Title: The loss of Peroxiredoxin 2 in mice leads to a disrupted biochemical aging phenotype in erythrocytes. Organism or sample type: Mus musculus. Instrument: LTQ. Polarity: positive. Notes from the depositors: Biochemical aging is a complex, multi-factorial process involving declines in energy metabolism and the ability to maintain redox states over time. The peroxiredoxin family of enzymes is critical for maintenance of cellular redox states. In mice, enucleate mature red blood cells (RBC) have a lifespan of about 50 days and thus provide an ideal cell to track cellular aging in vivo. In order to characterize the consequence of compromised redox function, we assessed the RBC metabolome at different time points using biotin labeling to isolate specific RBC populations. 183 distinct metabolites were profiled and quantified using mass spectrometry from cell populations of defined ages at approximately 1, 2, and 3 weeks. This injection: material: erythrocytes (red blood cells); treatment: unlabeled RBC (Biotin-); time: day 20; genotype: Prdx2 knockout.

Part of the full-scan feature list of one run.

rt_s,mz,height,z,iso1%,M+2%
332,552.3,2.0e5,1,43,-
332,332.1,1.5e5,1,37,-
332,502.3,1.1e5,-,-,-
332,594.3,1.0e5,-,-,-
333,834.5,8.0e5,1,53,21
333,837.6,3.9e5,1,52,19
333,768.5,3.0e5,1,41,-
333,469.4,2.5e5,1,49,-
333,816.5,2.3e5,1,33,13
333,679.9,2.3e5,1,61,23
333,815.5,2.2e5,-,-,-
333,832.3,2.0e5,1,72,-
333,663.4,1.7e5,1,56,-
333,752.3,1.5e5,1,51,29
333,685.5,1.4e5,1,39,-
333,742.5,1.3e5,1,60,28
333,243.2,1.1e5,-,-,-
333,770.5,1.0e5,-,-,-
333,846.5,1.0e5,1,44,-
333,814.5,9.4e4,-,-,-
333,496.4,1.1e6,1,26,9
333,518.3,1.1e6,1,26,-
333,464.1,5.9e5,1,27,18
334,356.2,1.6e5,1,35,-
334,340.2,1.3e5,-,-,-
334,722.2,9.7e4,-,-,-
334,336.2,1.4e5,-,-,-
334,463.5,1.3e5,-,-,-
334,425.4,1.3e5,-,-,-
334,292.2,9.6e4,-,-,-
334,442.1,3.6e6,1,26,5
334,447.3,5.8e5,1,27,10
334,454.1,2.0e5,-,-,-
334,484.0,1.9e5,1,25,-
334,394.5,1.7e5,-,-,-
334,425.1,1.6e5,-,-,-
334,346.1,1.4e5,1,32,-
334,870.3,9.8e4,1,35,-
335,522.4,1.9e5,-,-,-
336,706.5,9.3e4,1,39,-
337,734.5,1.1e6,-,-,-
337,806.5,2.2e5,1,56,26
337,736.5,1.5e5,-,-,-
337,725.5,1.2e5,1,52,-
338,703.4,4.7e5,1,49,-
338,456.2,1.2e7,1,26,5
338,461.4,1.7e6,1,25,8
338,439.2,8.1e5,1,33,-
338,498.0,3.0e5,1,34,10
338,892.2,1.5e5,1,84,-
340,735.5,4.2e5,-,-,-
340,764.3,1.1e5,1,41,-
340,330.1,1.6e5,1,22,-
340,752.5,1.6e5,1,34,-
341,394.5,1.1e5,-,-,-
341,356.2,1.0e5,1,39,19
342,563.4,2.8e5,1,37,9
342,419.1,1.8e5,1,24,-
342,411.1,1.2e5,-,-,-
343,470.2,3.0e6,1,27,5
343,475.4,5.4e5,1,31,9
343,756.5,5.1e5,1,49,14
343,453.2,1.3e5,-,-,-
343,832.3,2.7e5,1,48,-
343,754.5,2.5e5,1,58,-
343,732.4,1.9e5,1,55,-
343,837.5,1.4e5,1,66,-
343,810.6,1.1e5,-,-,-
343,782.5,1.3e6,-,-,-
343,784.5,1.7e5,1,31,-
343,813.3,9.4e4,1,47,-
344,524.4,2.3e5,1,29,8
344,546.4,1.8e5,-,-,-
344,812.4,1.1e5,-,-,-
345,760.5,1.1e6,1,43,13
345,783.5,5.8e5,-,-,-
345,790.3,4.7e5,1,49,19
345,548.2,4.2e5,1,36,8
345,547.5,1.6e5,-,-,-
345,794.4,9.4e4,1,77,-
346,840.4,1.2e5,-,-,-
347,440.0,3.6e5,1,45,-
347,839.6,1.2e5,-,-,-
347,370.0,3.6e5,1,25,-
347,160.9,1.1e5,1,10,-
348,526.0,1.1e5,1,31,-
348,484.2,2.1e6,1,28,6
348,489.4,3.3e5,1,27,-
349,804.5,2.4e5,-,-,-
350,102.2,3.9e5,-,-,-
350,740.3,3.7e5,1,42,13
351,370.0,6.2e5,1,19,5
351,101.2,9.4e4,-,-,-
352,832.5,7.7e5,1,48,18
352,809.8,2.5e5,-,-,-
352,805.5,1.2e5,1,44,-
352,454.0,1.0e5,-,-,-
352,830.6,1.2e5,-,-,-
353,810.6,7.5e5,1,50,21
353,831.9,2.2e5,-,-,-
